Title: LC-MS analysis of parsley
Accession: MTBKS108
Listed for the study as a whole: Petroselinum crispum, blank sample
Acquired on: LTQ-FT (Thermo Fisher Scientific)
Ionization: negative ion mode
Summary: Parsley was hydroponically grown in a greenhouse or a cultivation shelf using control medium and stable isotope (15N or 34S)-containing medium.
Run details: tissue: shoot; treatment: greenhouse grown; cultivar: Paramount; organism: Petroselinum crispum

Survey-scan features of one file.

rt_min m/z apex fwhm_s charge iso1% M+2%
36.14 875.2457 3.2e4 13 1 44 -
36.17 511.1461 4.3e4 16 1 20 -
36.17 579.1935 3.0e4 20 1 20 -
36.17 465.1407 2.8e4 15 1 25 -
36.17 473.1304 2.7e4 25 - - -
36.29 661.1983 3.1e4 15 1 30 -
36.29 438.1343 2.0e4 18 - - -
36.32 437.2031 2.9e4 14 1 15 -
36.32 409.1719 2.2e4 18 1 19 -
36.32 527.2351 2.0e4 32 1 27 -
36.36 461.1667 5.8e4 18 1 24 -
36.36 657.2975 3.2e4 14 1 37 -
36.36 711.1415 1.9e4 29 1 36 -
36.40 285.0619 8.6e4 29 1 12 -
36.40 837.3029 5.8e4 14 1 35 -
36.40 709.2923 2.3e4 22 1 27 -
36.40 751.2666 1.9e4 14 1 36 -
36.40 659.2405 1.9e4 16 - - -
36.40 719.2985 1.8e4 14 1 34 -
36.40 455.0978 1.8e4 25 - - -
36.40 731.3340 1.8e4 18 1 28 -
36.44 885.3602 5.5e4 16 1 38 -
36.44 497.1878 2.4e4 18 1 17 -
36.44 665.2303 1.8e4 23 - - -
36.44 650.0317 1.8e4 16 - - -
36.48 587.2560 8.4e4 16 1 22 -
36.48 377.1456 2.5e4 23 1 18 28
36.51 751.3605 3.6e4 16 1 26 -
36.51 771.3290 3.1e4 16 1 40 -
36.51 671.2771 3.0e4 16 1 30 -
36.51 811.3238 2.8e4 16 1 34 -
36.51 799.3242 2.4e4 18 1 42 -
36.55 777.3392 4.2e4 16 1 32 -
36.55 621.2976 4.0e4 14 1 28 -
36.55 525.2193 4.0e4 18 - - -
36.59 461.1092 4.8e4 15 1 22 -
36.59 479.1199 3.6e4 15 1 26 -
36.59 477.1980 3.1e4 23 1 20 -
36.63 901.3555 2.0e4 15 1 43 -
36.67 529.2507 3.6e4 15 1 21 -
36.67 561.2194 3.0e4 20 1 29 -
36.67 393.1769 2.5e4 15 1 19 -
36.67 341.0881 2.4e4 15 1 20 -
36.70 487.1462 5.2e4 24 1 25 -
36.73 509.2245 5.8e4 18 1 22 -
36.73 619.2248 3.1e4 13 1 38 -
36.73 803.2981 2.8e4 18 1 39 -
36.77 685.1623 4.9e4 18 1 34 -
36.77 835.3259 3.2e4 11 1 40 -
36.77 581.6069 2.7e4 16 - - -
36.77 795.3299 2.4e4 13 1 33 -
36.77 526.2177 2.3e4 20 - - -
36.77 809.3450 2.2e4 15 1 41 -
36.77 667.1883 1.7e4 15 - - -
36.81 847.2881 7.5e4 13 1 34 -
36.81 655.1517 4.0e4 16 1 34 -
36.81 691.2819 1.9e4 16 - - -
36.85 630.1706 5.8e4 14 2 60 -
36.85 813.2459 3.8e4 18 1 49 -
36.85 1119.3207 3.5e4 11 2 116 -
36.85 935.7488 3.3e4 11 - - -
36.85 785.2647 2.5e4 11 - - -
36.85 1098.2987 2.2e4 16 2 91 -
36.85 967.4025 2.1e4 16 1 42 -
36.85 950.7537 2.1e4 9 - - -
36.89 1261.3500 8.4e4 13 1 68 28
36.89 793.2201 8.1e4 13 2 71 -
36.89 956.2704 5.1e4 11 2 114 -
36.89 1111.3881 5.0e4 13 1 49 -
36.89 673.2719 2.7e4 35 1 40 -
36.92 761.2886 3.9e4 26 1 37 -
36.92 650.0266 3.7e4 20 - - -
36.92 603.2239 3.0e4 16 - - -
36.92 805.3148 2.7e4 20 1 37 25
36.92 1109.3363 2.3e4 18 1 80 -
36.92 1122.3724 2.1e4 37 - - -
36.92 943.4038 2.0e4 22 1 75 -
36.96 757.2570 6.0e4 22 1 35 -
36.96 526.2028 3.7e4 20 - - -
36.96 667.2093 3.2e4 31 1 36 -
36.96 517.2330 3.0e4 16 - - -
36.96 673.1755 2.7e4 26 - - -
36.96 763.3035 2.6e4 26 - - -
36.96 613.9009 2.6e4 33 - - -
36.96 377.1458 2.5e4 22 - - -
36.96 505.1570 2.4e4 35 - - -
36.96 1105.0039 1.8e4 37 - - -
36.99 563.2350 7.0e4 17 1 26 -
36.99 815.2048 5.9e4 13 1 47 -
36.99 163.0399 5.7e4 31 - - -
36.99 1141.3075 5.2e4 13 1 54 -
36.99 581.5901 3.5e4 20 - - -
36.99 650.0119 3.4e4 18 - - -
36.99 791.2988 3.1e4 22 1 41 -
36.99 736.6787 2.8e4 22 - - -
36.99 703.2462 2.6e4 24 1 49 -
36.99 1120.6239 2.6e4 39 - - -
36.99 1381.2391 2.5e4 22 - - -
36.99 690.6374 2.4e4 24 - - -
36.99 1031.3612 2.0e4 16 1 62 -
36.99 857.3677 2.0e4 17 - - -
36.99 325.0973 1.9e4 26 - - -
37.03 889.3357 8.4e4 15 1 41 -
37.03 1303.8979 6.4e4 13 2 140 -
37.03 759.2728 5.0e4 22 1 31 -
37.03 533.1155 4.5e4 22 1 20 -
37.03 1140.3458 4.3e4 13 2 90 -
37.03 443.1565 2.7e4 20 - - -
37.03 130.2414 2.7e4 22 - - -
37.03 1095.3577 2.3e4 15 1 61 -
37.03 685.1989 2.2e4 22 - - -
37.03 311.0988 1.9e4 13 - - -
37.07 647.2198 8.1e4 17 1 24 -
37.07 789.3197 6.3e4 17 1 34 -
37.07 831.2932 5.9e4 26 1 42 -
37.07 1135.4095 2.7e4 17 1 47 -
37.07 814.2428 2.4e4 17 2 124 -
37.07 327.0978 2.3e4 26 - - -
37.07 325.0876 2.3e4 20 - - -
37.07 1015.2499 2.2e4 20 1 41 -
37.07 977.7948 2.2e4 13 - - -
37.07 673.2266 1.9e4 35 - - -
37.07 1031.2117 1.8e4 18 - - -
37.11 775.2670 4.3e4 19 1 47 25
37.11 689.1493 3.3e4 26 1 37 -
37.11 997.3568 2.2e4 24 1 58 -
37.11 659.2199 1.9e4 15 1 31 -
37.14 671.2562 6.0e4 24 1 25 -
37.14 713.3032 5.6e4 13 1 33 -
37.14 480.4562 2.8e4 39 - - -
37.14 526.2104 2.8e4 15 - - -
37.14 713.2301 2.6e4 17 1 31 -
37.14 507.1727 2.2e4 35 - - -
37.14 971.7771 2.1e4 11 2 72 -
37.14 689.2662 2.0e4 24 1 39 -
37.14 613.9086 2.0e4 13 - - -
37.14 773.2521 2.0e4 24 1 27 -
37.18 991.4038 8.0e4 11 1 41 -
37.18 293.1245 6.7e4 19 1 11 -
37.18 665.2664 4.8e4 13 1 30 -
37.18 731.3131 4.4e4 11 1 33 -
37.18 808.2258 4.4e4 8 2 97 -
37.18 771.2725 3.8e4 13 1 51 -
37.18 645.1750 3.2e4 11 - - -
37.21 965.7591 4.6e4 8 - - -
37.21 711.3084 4.6e4 13 1 28 -
37.21 581.6093 2.7e4 19 - - -
37.21 1097.2997 2.1e4 15 - - -
37.21 665.3027 2.1e4 11 1 32 -
37.25 326.0965 5.2e4 9 - - -
37.25 802.2069 4.6e4 11 2 51 -
37.25 433.2084 3.8e4 17 1 25 -
37.25 445.1720 2.6e4 13 - - -
37.25 579.1939 1.8e4 21 - - -
37.28 1123.3723 8.1e4 15 1 54 22
37.28 933.2886 8.0e4 11 1 49 -
37.28 1125.3420 8.0e4 11 1 62 21
37.28 339.1664 4.3e4 17 1 18 -
37.28 959.2380 3.8e4 11 2 105 -
37.28 979.3308 3.6e4 15 1 45 -
37.28 531.1837 2.9e4 13 1 24 -
37.28 702.1525 2.6e4 13 1 27 -
37.32 373.1505 7.0e4 7 - - -
37.32 1147.3738 4.9e4 15 1 56 17
37.32 817.2045 3.2e4 13 1 56 -
37.36 857.1998 8.8e4 13 1 46 -
37.36 497.1879 8.5e4 15 1 20 -
37.36 836.3698 4.0e4 13 1 46 -
37.36 945.4187 3.0e4 15 1 41 -
37.36 771.1988 2.9e4 15 1 37 -
37.36 297.0475 2.9e4 37 - - -
37.36 1013.3145 2.9e4 10 1 63 -
37.36 437.2032 1.7e4 19 - - -
37.39 539.2350 4.4e4 12 1 28 -
37.39 653.2454 3.1e4 15 1 28 20
37.42 525.2195 7.1e4 12 1 38 -
37.42 479.2138 3.5e4 12 - - -
37.42 391.1614 3.0e4 52 - - -
37.42 361.1508 2.4e4 15 1 24 -
37.42 679.2822 1.8e4 57 1 41 -
37.46 1233.3156 4.6e4 24 - - -
37.46 526.2164 2.4e4 35 - - -
37.49 759.3084 3.5e4 15 1 37 -
37.53 1101.3669 2.3e4 31 1 59 27
37.53 527.2350 2.3e4 19 1 24 -
37.53 389.1819 1.8e4 15 - - -
37.56 1379.3544 3.7e4 14 1 87 41
37.56 593.1665 3.0e4 16 - - -
37.56 433.1719 2.5e4 27 1 27 -
37.56 665.3238 2.4e4 14 1 32 -
37.56 1111.3154 2.4e4 16 1 42 27
37.56 473.1093 2.0e4 16 - - -
37.56 1217.3569 1.9e4 16 1 61 33
37.60 963.3347 8.1e4 16 1 55 17
37.60 487.1462 3.4e4 27 1 22 -
37.60 579.2664 3.0e4 14 1 29 -
37.60 413.1093 2.7e4 20 - - -
37.60 526.1924 2.4e4 40 - - -
37.60 605.1725 2.1e4 25 1 28 -
37.60 609.2766 1.8e4 27 - - -
